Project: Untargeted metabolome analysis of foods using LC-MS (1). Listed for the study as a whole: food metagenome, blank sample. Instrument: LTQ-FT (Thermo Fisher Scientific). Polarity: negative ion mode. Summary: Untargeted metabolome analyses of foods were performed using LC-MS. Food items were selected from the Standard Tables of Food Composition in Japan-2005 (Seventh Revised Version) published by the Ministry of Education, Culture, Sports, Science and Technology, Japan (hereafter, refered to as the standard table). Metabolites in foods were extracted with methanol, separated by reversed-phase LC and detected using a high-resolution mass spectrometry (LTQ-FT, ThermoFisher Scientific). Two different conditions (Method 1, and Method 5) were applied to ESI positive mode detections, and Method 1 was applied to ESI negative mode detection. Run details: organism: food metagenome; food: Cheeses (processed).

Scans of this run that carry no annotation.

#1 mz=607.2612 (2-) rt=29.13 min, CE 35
558.552,"41"
566.561,"23"
588.998,"9"
598.097,"10"
988.559,"20"
989.597,"13"
1117.564,"70"
1118.542,"31"
1135.591,"100"
1136.592,"48"

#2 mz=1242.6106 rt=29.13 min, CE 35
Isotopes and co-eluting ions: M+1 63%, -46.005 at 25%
544.183,"36"
613.504,"29"
819.586,"33"
1136.225,"58"
1146.604,"100"
1183.538,"22"
1208.404,"32"
1213.783,"20"
1214.489,"20"
1227.881,"46"

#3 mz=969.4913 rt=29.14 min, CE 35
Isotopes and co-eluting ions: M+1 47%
700.482,"13"
794.587,"8"
879.647,"5"
916.722,"19"
927.561,"6"
928.856,"94"
929.762,"14"
939.633,"9"
951.474,"100"
952.420,"11"

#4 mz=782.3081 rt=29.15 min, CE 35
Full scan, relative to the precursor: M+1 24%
397.313,"19"
508.386,"7"
526.350,"22"
642.472,"8"
651.278,"23"
666.362,"7"
684.414,"100"
740.359,"11"
764.382,"7"
765.421,"8"

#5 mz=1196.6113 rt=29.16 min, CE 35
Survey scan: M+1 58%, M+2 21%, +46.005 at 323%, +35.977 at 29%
598.387,"9"
802.419,"6"
831.467,"12"
832.527,"12"
1124.644,"7"
1149.623,"11"
1154.607,"29"
1166.619,"100"
1178.591,"16"
1179.656,"42"

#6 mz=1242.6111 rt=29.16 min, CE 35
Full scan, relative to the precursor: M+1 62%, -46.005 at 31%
684.587,"51"
759.363,"41"
801.254,"52"
1065.006,"41"
1092.661,"42"
1114.431,"76"
1142.348,"75"
1153.857,"100"
1163.033,"40"
1179.868,"82"

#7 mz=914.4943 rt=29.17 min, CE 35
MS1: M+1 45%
369.318,"2"
498.332,"7"
629.555,"3"
740.531,"24"
758.563,"4"
872.575,"13"
879.509,"17"
892.619,"4"
896.737,"29"
897.531,"100"

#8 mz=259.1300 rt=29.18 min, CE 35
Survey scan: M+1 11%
128.016,"7"
130.094,"4"
241.092,"100"

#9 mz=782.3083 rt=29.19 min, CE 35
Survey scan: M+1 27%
397.400,"18"
508.358,"8"
526.336,"22"
609.318,"9"
642.344,"7"
651.303,"27"
666.396,"8"
684.437,"100"
740.417,"11"
765.410,"8"

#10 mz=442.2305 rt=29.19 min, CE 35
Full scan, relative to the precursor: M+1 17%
209.136,"100"
224.172,"19"
242.197,"59"
248.161,"81"
266.135,"39"
296.124,"67"
368.341,"10"
394.367,"19"
412.352,"41"
424.297,"51"

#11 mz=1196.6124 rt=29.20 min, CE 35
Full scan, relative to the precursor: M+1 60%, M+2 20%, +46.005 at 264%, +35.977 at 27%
568.504,"5"
598.513,"8"
802.572,"6"
831.489,"10"
832.493,"11"
1149.697,"10"
1154.598,"30"
1166.596,"100"
1178.643,"22"
1179.666,"43"

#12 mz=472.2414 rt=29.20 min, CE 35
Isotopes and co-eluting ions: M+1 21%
339.259,"27"
340.308,"8"
357.287,"38"
411.446,"2"
436.305,"5"
454.268,"100"
455.280,"13"

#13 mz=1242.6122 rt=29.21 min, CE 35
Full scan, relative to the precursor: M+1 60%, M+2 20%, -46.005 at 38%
657.407,"62"
876.813,"52"
952.436,"43"
1000.304,"30"
1049.995,"41"
1081.681,"100"
1104.481,"54"
1146.656,"92"
1201.648,"34"
1213.243,"36"

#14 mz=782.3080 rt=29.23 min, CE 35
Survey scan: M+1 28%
397.372,"19"
508.397,"8"
526.427,"21"
640.471,"7"
642.407,"7"
651.369,"27"
666.406,"8"
684.397,"100"
740.367,"13"
764.430,"8"

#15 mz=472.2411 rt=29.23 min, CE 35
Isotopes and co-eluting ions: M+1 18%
339.291,"28"
340.371,"8"
357.305,"37"
411.422,"2"
436.340,"5"
454.315,"100"
455.263,"13"

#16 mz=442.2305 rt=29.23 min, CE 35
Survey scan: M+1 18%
209.127,"100"
224.109,"20"
242.118,"65"
248.230,"90"
266.130,"50"
296.151,"63"
368.372,"9"
394.247,"15"
412.346,"42"
424.269,"52"

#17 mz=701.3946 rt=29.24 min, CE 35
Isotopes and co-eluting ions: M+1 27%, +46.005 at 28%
512.512,"6"
542.481,"9"
609.402,"3"
639.401,"21"
657.510,"100"
683.365,"5"

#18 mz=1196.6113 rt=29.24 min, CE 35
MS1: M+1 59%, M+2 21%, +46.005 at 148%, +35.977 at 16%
597.402,"5"
598.424,"8"
831.442,"15"
832.471,"11"
1124.551,"7"
1149.739,"12"
1154.617,"28"
1166.594,"100"
1178.533,"21"
1179.618,"38"

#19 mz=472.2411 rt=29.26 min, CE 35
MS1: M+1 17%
339.279,"25"
340.298,"8"
357.280,"35"
436.207,"5"
454.284,"100"
455.211,"12"

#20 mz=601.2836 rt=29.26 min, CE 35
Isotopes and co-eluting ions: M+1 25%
339.315,"9"
357.346,"8"
358.369,"2"
436.267,"5"
454.310,"58"
472.359,"49"
565.382,"3"
566.325,"6"
583.354,"100"
584.348,"23"

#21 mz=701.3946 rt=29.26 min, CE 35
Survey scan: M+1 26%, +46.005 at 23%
512.462,"7"
542.396,"10"
609.381,"3"
639.417,"19"
657.446,"100"
683.383,"5"

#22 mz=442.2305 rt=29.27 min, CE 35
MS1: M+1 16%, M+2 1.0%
209.096,"100"
224.094,"23"
242.118,"64"
248.141,"80"
266.017,"43"
296.201,"61"
368.325,"11"
394.356,"17"
412.294,"37"
424.261,"49"

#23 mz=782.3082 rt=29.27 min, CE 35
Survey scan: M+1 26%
397.316,"18"
526.366,"24"
527.390,"9"
651.326,"31"
652.410,"12"
667.399,"9"
684.414,"100"
685.416,"55"
740.319,"12"
765.379,"14"

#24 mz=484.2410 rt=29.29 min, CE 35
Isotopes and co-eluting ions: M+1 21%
227.228,"5"
238.121,"5"
293.289,"5"
294.229,"6"
309.329,"4"
337.171,"16"
355.253,"100"
440.438,"3"

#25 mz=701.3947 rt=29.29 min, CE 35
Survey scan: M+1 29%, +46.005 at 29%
512.405,"6"
542.389,"8"
609.458,"3"
639.394,"19"
657.450,"100"
683.338,"4"

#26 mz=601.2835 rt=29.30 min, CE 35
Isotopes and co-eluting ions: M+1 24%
339.372,"15"
340.402,"2"
357.299,"7"
436.253,"7"
454.303,"61"
472.348,"59"
565.427,"3"
566.409,"4"
583.336,"100"
584.382,"24"

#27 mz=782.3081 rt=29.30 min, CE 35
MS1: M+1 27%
397.312,"19"
508.372,"8"
526.378,"22"
651.317,"27"
667.365,"7"
684.431,"100"
685.410,"32"
740.349,"11"
764.345,"8"
765.344,"10"

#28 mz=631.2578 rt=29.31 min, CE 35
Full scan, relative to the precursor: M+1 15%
369.298,"4"
467.381,"6"
595.385,"16"
613.300,"100"

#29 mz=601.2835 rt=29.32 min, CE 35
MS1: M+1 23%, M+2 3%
339.340,"11"
357.321,"8"
436.346,"5"
454.311,"61"
472.332,"51"
565.470,"5"
566.357,"6"
583.390,"100"
584.384,"22"

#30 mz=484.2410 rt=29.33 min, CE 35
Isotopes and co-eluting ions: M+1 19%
227.149,"6"
238.175,"5"
293.270,"5"
294.207,"7"
309.294,"3"
337.281,"18"
355.253,"100"
440.419,"3"
